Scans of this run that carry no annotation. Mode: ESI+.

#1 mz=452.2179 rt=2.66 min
MZ=393.2088, i=52
MZ=394.2138, i=13
MZ=452.2185, i=100

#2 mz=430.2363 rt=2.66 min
MZ=87.0423, i=19
MZ=89.0582, i=84
MZ=90.0622, i=7
MZ=103.0375, i=68
MZ=131.0692, i=5
MZ=133.0842, i=93
MZ=134.0884, i=6
MZ=147.0629, i=19
MZ=175.0960, i=13
MZ=177.1104, i=52
MZ=178.1146, i=6
MZ=191.0909, i=16
MZ=195.1205, i=4
MZ=207.1173, i=8
MZ=219.1208, i=7
MZ=221.1369, i=12
MZ=235.1152, i=10
MZ=236.1228, i=4
MZ=251.1447, i=5
MZ=265.1631, i=10
MZ=279.1397, i=8
MZ=367.1935, i=4
MZ=371.2293, i=4
MZ=383.2275, i=8
MZ=411.2246, i=6
MZ=415.2533, i=100
MZ=416.2538, i=8
MZ=430.2334, i=12

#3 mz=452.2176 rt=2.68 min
MZ=267.1185, i=3
MZ=349.1794, i=3
MZ=393.2101, i=55
MZ=394.2114, i=9
MZ=452.2173, i=100

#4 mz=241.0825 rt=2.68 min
MZ=88.0139, i=3
MZ=103.0304, i=3
MZ=108.0808, i=4
MZ=115.0042, i=6
MZ=117.0361, i=4
MZ=125.0154, i=4
MZ=126.0433, i=4
MZ=133.0175, i=10
MZ=137.0309, i=3
MZ=139.0456, i=8
MZ=145.0187, i=6
MZ=146.0405, i=21
MZ=155.0514, i=3
MZ=159.0486, i=5
MZ=161.0650, i=14
MZ=168.0534, i=30
MZ=174.0771, i=4
MZ=179.0998, i=3
MZ=181.0547, i=12
MZ=183.0742, i=16
MZ=189.0443, i=5
MZ=190.0688, i=3
MZ=203.0718, i=13
MZ=204.0771, i=4
MZ=212.0776, i=44
MZ=221.0702, i=3
MZ=233.0677, i=6
MZ=241.0814, i=100

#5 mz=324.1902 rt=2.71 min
MZ=83.0839, i=2
MZ=103.0361, i=3
MZ=121.0714, i=5
MZ=122.9579, i=3
MZ=126.0875, i=7
MZ=133.0823, i=3
MZ=135.0922, i=6
MZ=146.0589, i=3
MZ=159.0427, i=7
MZ=163.0842, i=30
MZ=166.9058, i=3
MZ=179.1790, i=3
MZ=180.0734, i=2
MZ=181.0952, i=100
MZ=182.0992, i=12
MZ=202.0806, i=3
MZ=219.0640, i=3
MZ=221.0550, i=3
MZ=236.0482, i=3
MZ=239.0636, i=3
MZ=257.0699, i=4
MZ=261.0315, i=2
MZ=261.0545, i=4
MZ=269.0722, i=2
MZ=281.0703, i=4
MZ=285.1043, i=3
MZ=299.0765, i=3
MZ=324.1891, i=18

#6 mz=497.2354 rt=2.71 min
MZ=115.0376, i=1
MZ=135.0872, i=1
MZ=145.1220, i=1
MZ=164.1494, i=1
MZ=195.0258, i=1
MZ=213.1679, i=1
MZ=221.1509, i=1
MZ=222.1020, i=1
MZ=253.0737, i=1
MZ=254.0260, i=1
MZ=259.0960, i=1
MZ=269.1299, i=1
MZ=287.1728, i=1
MZ=293.0975, i=1
MZ=326.0274, i=1
MZ=367.7989, i=1
MZ=395.1363, i=1
MZ=408.1698, i=2
MZ=446.3206, i=1
MZ=453.1949, i=1
MZ=455.9404, i=1
MZ=459.9318, i=1
MZ=477.0123, i=1
MZ=477.1458, i=1
MZ=488.9251, i=1
MZ=494.2321, i=2
MZ=495.2354, i=5
MZ=497.2359, i=100

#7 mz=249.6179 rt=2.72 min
MZ=89.0575, i=14
MZ=124.9906, i=7
MZ=133.9875, i=4
MZ=139.0519, i=16
MZ=141.9310, i=6
MZ=145.0160, i=35
MZ=146.0198, i=10
MZ=161.0640, i=36
MZ=163.0251, i=16
MZ=164.0267, i=4
MZ=174.0734, i=12
MZ=182.0692, i=6
MZ=183.0771, i=37
MZ=189.0412, i=45
MZ=190.0438, i=4
MZ=193.0361, i=4
MZ=196.0852, i=13
MZ=197.0300, i=4
MZ=197.8863, i=4
MZ=205.0410, i=4
MZ=205.0889, i=60
MZ=207.0546, i=14
MZ=208.0567, i=5
MZ=215.0604, i=7
MZ=216.0728, i=5
MZ=218.0948, i=6
MZ=227.1036, i=100
MZ=233.0688, i=46

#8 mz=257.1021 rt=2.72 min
MZ=89.0596, i=8
MZ=103.0718, i=11
MZ=116.9629, i=8
MZ=120.0317, i=6
MZ=125.0270, i=6
MZ=133.9669, i=6
MZ=138.0303, i=9
MZ=139.0360, i=5
MZ=145.9668, i=5
MZ=147.0345, i=19
MZ=147.0832, i=6
MZ=156.0981, i=5
MZ=160.0436, i=35
MZ=160.9933, i=11
MZ=161.1170, i=5
MZ=176.9821, i=5
MZ=179.0003, i=16
MZ=179.0886, i=5
MZ=182.0528, i=18
MZ=194.9663, i=6
MZ=204.0703, i=16
MZ=205.0128, i=14
MZ=207.0162, i=12
MZ=226.0856, i=22
MZ=231.0300, i=10
MZ=235.0903, i=12
MZ=249.0415, i=18
MZ=257.1022, i=100

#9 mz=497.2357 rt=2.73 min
MZ=437.2345, i=13
MZ=438.2392, i=3
MZ=495.2411, i=100
MZ=497.2388, i=21

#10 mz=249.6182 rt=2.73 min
MZ=89.0576, i=11
MZ=100.9903, i=6
MZ=102.0181, i=8
MZ=117.0389, i=8
MZ=139.0490, i=7
MZ=145.0150, i=51
MZ=148.0558, i=6
MZ=152.0585, i=19
MZ=154.0642, i=6
MZ=161.0641, i=18
MZ=162.0631, i=7
MZ=163.0249, i=27
MZ=168.0302, i=8
MZ=174.0710, i=14
MZ=183.0772, i=43
MZ=187.0244, i=11
MZ=189.0420, i=75
MZ=196.0859, i=8
MZ=205.0903, i=44
MZ=207.0529, i=61
MZ=218.1104, i=10
MZ=226.0692, i=8
MZ=227.0997, i=100
MZ=228.1038, i=19
MZ=229.0910, i=7
MZ=232.0661, i=7
MZ=233.0692, i=69
MZ=240.1107, i=7

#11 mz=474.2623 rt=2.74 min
MZ=87.0427, i=12
MZ=89.0582, i=73
MZ=90.0612, i=4
MZ=103.0374, i=54
MZ=104.0408, i=4
MZ=119.0696, i=3
MZ=131.0691, i=9
MZ=133.0845, i=80
MZ=134.0892, i=5
MZ=147.0633, i=9
MZ=175.0942, i=5
MZ=177.1116, i=39
MZ=191.0898, i=9
MZ=207.1206, i=5
MZ=219.1202, i=3
MZ=221.1372, i=12
MZ=235.1155, i=5
MZ=239.1500, i=3
MZ=251.1507, i=4
MZ=265.1645, i=7
MZ=279.1407, i=3
MZ=309.1876, i=4
MZ=323.1686, i=3
MZ=371.2294, i=3
MZ=415.2481, i=3
MZ=459.2796, i=100
MZ=460.2814, i=15
MZ=474.2618, i=8

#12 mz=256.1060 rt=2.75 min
MZ=89.0561, i=4
MZ=103.0382, i=5
MZ=138.0322, i=11
MZ=139.0508, i=9
MZ=146.0393, i=8
MZ=147.0365, i=6
MZ=148.0543, i=6
MZ=152.0570, i=8
MZ=155.0439, i=7
MZ=159.0467, i=7
MZ=160.0452, i=11
MZ=161.0647, i=30
MZ=164.0269, i=5
MZ=174.0722, i=9
MZ=181.0614, i=9
MZ=183.0772, i=12
MZ=189.0413, i=6
MZ=196.0895, i=5
MZ=205.0898, i=11
MZ=207.0547, i=9
MZ=212.0919, i=5
MZ=225.0878, i=9
MZ=227.1040, i=18
MZ=233.0633, i=8
MZ=234.0987, i=5
MZ=235.0857, i=5
MZ=251.0738, i=5
MZ=256.1061, i=100

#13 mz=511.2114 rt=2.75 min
MZ=233.0688, i=2
MZ=393.2103, i=9
MZ=451.2149, i=16
MZ=452.2179, i=5
MZ=509.2205, i=100
MZ=511.2119, i=56

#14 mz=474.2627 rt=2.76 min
MZ=87.0422, i=27
MZ=89.0579, i=91
MZ=103.0369, i=83
MZ=119.0676, i=6
MZ=131.0684, i=10
MZ=132.0744, i=3
MZ=133.0841, i=100
MZ=134.0829, i=5
MZ=147.0638, i=26
MZ=175.0948, i=9
MZ=177.1113, i=41
MZ=178.1136, i=9
MZ=191.0903, i=13
MZ=207.1240, i=6
MZ=219.1230, i=4
MZ=221.1351, i=13
MZ=235.1188, i=11
MZ=265.1661, i=8
MZ=279.1434, i=4
MZ=309.1873, i=5
MZ=385.2020, i=3
MZ=415.2556, i=4
MZ=427.2546, i=7
MZ=429.2286, i=4
MZ=455.2480, i=4
MZ=459.2790, i=87
MZ=460.2846, i=11
MZ=474.2642, i=19

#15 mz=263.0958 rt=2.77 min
MZ=126.0444, i=4
MZ=137.0335, i=11
MZ=139.0517, i=6
MZ=146.0388, i=33
MZ=152.0587, i=4
MZ=159.0505, i=13
MZ=161.0642, i=20
MZ=163.0245, i=6
MZ=168.0517, i=23
MZ=169.0527, i=4
MZ=175.0410, i=4
MZ=181.0623, i=14
MZ=183.0777, i=8
MZ=189.0414, i=11
MZ=190.0644, i=4
MZ=203.0719, i=16
MZ=205.0903, i=8
MZ=207.0491, i=6
MZ=212.0794, i=9
MZ=218.0750, i=4
MZ=225.0907, i=22
MZ=234.0934, i=13
MZ=240.0657, i=4
MZ=240.0928, i=16
MZ=245.1272, i=4
MZ=249.0446, i=5
MZ=251.0788, i=5
MZ=263.0957, i=100

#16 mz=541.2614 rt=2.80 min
MZ=88.0461, i=1
MZ=152.0542, i=1
MZ=179.0001, i=1
MZ=206.0973, i=1
MZ=215.1261, i=1
MZ=222.1266, i=1
MZ=223.0695, i=1
MZ=236.0860, i=1
MZ=271.1247, i=1
MZ=344.1059, i=1
MZ=356.0815, i=1
MZ=388.1589, i=1
MZ=403.1220, i=1
MZ=438.1233, i=1
MZ=480.1360, i=1
MZ=483.1430, i=1
MZ=484.1611, i=1
MZ=523.2729, i=1
MZ=538.2811, i=1
MZ=539.2642, i=3
MZ=541.2615, i=100

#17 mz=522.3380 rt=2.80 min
MZ=87.0422, i=4
MZ=89.0582, i=51
MZ=90.0618, i=4
MZ=131.0692, i=2
MZ=133.0842, i=57
MZ=134.0885, i=4
MZ=177.1106, i=20
MZ=221.1377, i=7
MZ=265.1627, i=4
MZ=271.1286, i=3
MZ=309.1884, i=3
MZ=415.2545, i=2
MZ=459.2790, i=3
MZ=503.3052, i=100
MZ=504.3083, i=24
MZ=505.3114, i=6
MZ=520.3318, i=97
MZ=522.3371, i=5

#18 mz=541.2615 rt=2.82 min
MZ=481.2610, i=16
MZ=482.2641, i=6
MZ=539.2673, i=100
MZ=541.2623, i=62

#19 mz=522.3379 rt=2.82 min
MZ=87.0432, i=4
MZ=89.0583, i=52
MZ=133.0844, i=54
MZ=134.0888, i=4
MZ=175.0938, i=3
MZ=177.1105, i=23
MZ=178.1127, i=2
MZ=221.1380, i=8
MZ=265.1636, i=5
MZ=271.1301, i=3
MZ=309.1881, i=4
MZ=353.2149, i=2
MZ=415.2531, i=2
MZ=459.2812, i=3
MZ=503.3056, i=99
MZ=504.3104, i=27
MZ=505.3120, i=6
MZ=520.3319, i=100
MZ=522.3421, i=5

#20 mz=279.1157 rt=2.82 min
MZ=120.0775, i=18
MZ=135.0990, i=9
MZ=135.1152, i=11
MZ=138.0308, i=72
MZ=145.0182, i=9
MZ=146.0369, i=14
MZ=147.0347, i=54
MZ=152.0505, i=13
MZ=159.0512, i=34
MZ=160.0418, i=18
MZ=161.0638, i=21
MZ=163.0330, i=10
MZ=168.0604, i=12
MZ=177.0421, i=10
MZ=182.0606, i=50
MZ=183.0888, i=13
MZ=189.0421, i=14
MZ=202.9245, i=12
MZ=204.0698, i=26
MZ=205.0191, i=25
MZ=207.0505, i=14
MZ=219.0977, i=13
MZ=221.0613, i=10
MZ=227.1073, i=20
MZ=244.1208, i=12
MZ=250.0393, i=9
MZ=257.1149, i=13
MZ=279.1154, i=100

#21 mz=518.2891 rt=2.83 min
MZ=87.0423, i=13
MZ=89.0582, i=81
MZ=90.0630, i=3
MZ=103.0374, i=47
MZ=117.0888, i=2
MZ=131.0692, i=7
MZ=133.0845, i=75
MZ=134.0879, i=4
MZ=147.0637, i=9
MZ=175.0952, i=7
MZ=177.1104, i=36
MZ=178.1141, i=4
MZ=191.0907, i=8
MZ=207.1186, i=3
MZ=219.1230, i=4
MZ=221.1371, i=11
MZ=235.1158, i=6
MZ=265.1628, i=7
MZ=279.1431, i=3
MZ=309.1876, i=5
MZ=323.1715, i=4
MZ=353.2169, i=3
MZ=415.2513, i=3
MZ=459.2771, i=4
MZ=471.2769, i=3
MZ=503.3061, i=100
MZ=504.3092, i=15
MZ=518.2889, i=10

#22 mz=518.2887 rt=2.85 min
MZ=87.0425, i=14
MZ=89.0583, i=72
MZ=90.0641, i=4
MZ=103.0371, i=69
MZ=131.0666, i=8
MZ=133.0838, i=86
MZ=134.0876, i=5
MZ=147.0632, i=15
MZ=163.0928, i=4
MZ=175.0948, i=7
MZ=177.1100, i=37
MZ=191.0922, i=12
MZ=207.1210, i=5
MZ=219.1210, i=5
MZ=221.1377, i=16
MZ=235.1172, i=12
MZ=265.1608, i=9
MZ=279.1393, i=4
MZ=309.1911, i=4
MZ=327.2067, i=4
MZ=353.2122, i=4
MZ=415.2569, i=3
MZ=471.2733, i=3
MZ=499.2742, i=5
MZ=503.3063, i=100
MZ=504.3071, i=16
MZ=505.3081, i=3
MZ=518.2851, i=18

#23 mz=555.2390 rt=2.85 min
MZ=437.2337, i=6
MZ=495.2419, i=17
MZ=496.2428, i=4
MZ=553.2463, i=100
MZ=555.2446, i=11

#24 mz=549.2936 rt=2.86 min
MZ=87.0427, i=8
MZ=89.0577, i=13
MZ=103.0372, i=79
MZ=103.0742, i=5
MZ=104.0424, i=5
MZ=121.0841, i=2
MZ=131.0685, i=5
MZ=133.0845, i=15
MZ=147.0636, i=19
MZ=147.1003, i=2
MZ=163.0957, i=6
MZ=177.1112, i=5
MZ=191.0889, i=13
MZ=207.1225, i=3
MZ=235.1161, i=19
MZ=279.1424, i=6
MZ=323.1651, i=6
MZ=367.1942, i=3
MZ=437.2361, i=26
MZ=438.2407, i=3
MZ=485.2568, i=13
MZ=486.2639, i=3
MZ=495.2422, i=100
MZ=496.2429, i=7
MZ=531.2643, i=44
MZ=532.2704, i=14
MZ=533.2711, i=3
MZ=549.2957, i=28

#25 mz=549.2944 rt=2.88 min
MZ=87.0424, i=10
MZ=89.0581, i=85
MZ=90.0622, i=4
MZ=103.0371, i=23
MZ=131.0695, i=8
MZ=133.0846, i=95
MZ=134.0888, i=7
MZ=147.0630, i=6
MZ=175.0950, i=5
MZ=177.1107, i=50
MZ=178.1143, i=5
MZ=191.0892, i=6
MZ=221.1357, i=19
MZ=222.1388, i=3
MZ=235.1157, i=5
MZ=265.1635, i=10
MZ=283.1786, i=3
MZ=309.1898, i=7
MZ=353.2157, i=5
MZ=415.2529, i=3
MZ=437.2354, i=10
MZ=459.2799, i=5
MZ=485.2613, i=3
MZ=495.2408, i=28
MZ=503.3040, i=4
MZ=531.2653, i=15
MZ=547.3323, i=100
MZ=549.2971, i=10

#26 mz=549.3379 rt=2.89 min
MZ=87.0419, i=9
MZ=89.0581, i=92
MZ=90.0619, i=3
MZ=103.0372, i=6
MZ=117.0891, i=2
MZ=131.0682, i=6
MZ=133.0841, i=98
MZ=134.0877, i=7
MZ=175.0939, i=5
MZ=177.1108, i=52
MZ=178.1146, i=5
MZ=219.1222, i=2
MZ=221.1368, i=20
MZ=222.1393, i=2
MZ=265.1637, i=11
MZ=283.1721, i=3
MZ=309.1891, i=9
MZ=327.1995, i=3
MZ=353.2151, i=6
MZ=397.2408, i=4
MZ=415.2522, i=2
MZ=441.2706, i=2
MZ=459.2801, i=4
MZ=495.2415, i=6
MZ=503.3049, i=6
MZ=531.2658, i=3
MZ=547.3321, i=100
MZ=549.3376, i=7

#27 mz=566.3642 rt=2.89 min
MZ=87.0421, i=3
MZ=89.0579, i=38
MZ=90.0618, i=2
MZ=133.0842, i=41
MZ=134.0888, i=3
MZ=177.1113, i=15
MZ=221.1372, i=5
MZ=265.1638, i=3
MZ=293.1429, i=2
MZ=309.1918, i=2
MZ=353.2164, i=2
MZ=503.3072, i=2
MZ=547.3327, i=65
MZ=548.3364, i=16
MZ=549.3387, i=5
MZ=564.3591, i=100
MZ=566.3643, i=5

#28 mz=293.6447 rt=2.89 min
MZ=89.0566, i=10
MZ=94.0725, i=10
MZ=145.0146, i=31
MZ=152.0547, i=7
MZ=161.0621, i=24
MZ=163.0255, i=15
MZ=174.0706, i=8
MZ=183.0762, i=16
MZ=189.0432, i=66
MZ=196.0864, i=9
MZ=201.9207, i=5
MZ=205.0904, i=12
MZ=207.0536, i=33
MZ=208.0584, i=7
MZ=209.0604, i=5
MZ=218.0992, i=23
MZ=227.1060, i=13
MZ=231.0639, i=5
MZ=233.0672, i=85
MZ=234.0695, i=5
MZ=240.1116, i=12
MZ=249.1142, i=20
MZ=251.0795, i=24
MZ=262.0971, i=6
MZ=271.1307, i=100
MZ=272.1337, i=5
MZ=277.0943, i=42
MZ=278.1020, i=5

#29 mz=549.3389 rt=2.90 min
MZ=87.0421, i=9
MZ=89.0580, i=92
MZ=90.0613, i=4
MZ=103.0364, i=3
MZ=131.0687, i=5
MZ=133.0843, i=98
MZ=134.0874, i=7
MZ=175.0948, i=4
MZ=177.1107, i=59
MZ=178.1138, i=5
MZ=219.1214, i=2
MZ=221.1370, i=22
MZ=265.1635, i=12
MZ=283.1751, i=2
MZ=309.1910, i=10
MZ=327.2015, i=3
MZ=353.2154, i=6
MZ=371.2300, i=2
MZ=397.2419, i=5
MZ=415.2571, i=2
MZ=441.2719, i=3
MZ=459.2822, i=3
MZ=495.2410, i=3
MZ=503.3059, i=7
MZ=547.3323, i=100
MZ=549.3434, i=6

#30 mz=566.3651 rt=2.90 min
MZ=87.0417, i=4
MZ=89.0579, i=42
MZ=133.0841, i=40
MZ=134.0879, i=3
MZ=177.1102, i=15
MZ=221.1365, i=5
MZ=265.1636, i=3
MZ=293.1458, i=2
MZ=547.3325, i=66
MZ=548.3359, i=15
MZ=549.3339, i=3
MZ=564.3587, i=100
MZ=566.3636, i=5

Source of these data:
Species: Homo sapiens
Instrument: maXis impact HD
Material: stool (fecal swab)
Method: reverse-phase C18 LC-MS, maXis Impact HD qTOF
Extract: 90% ethanol-water
Dataset: American Gut Phase 1 - Metabolomics
MassIVE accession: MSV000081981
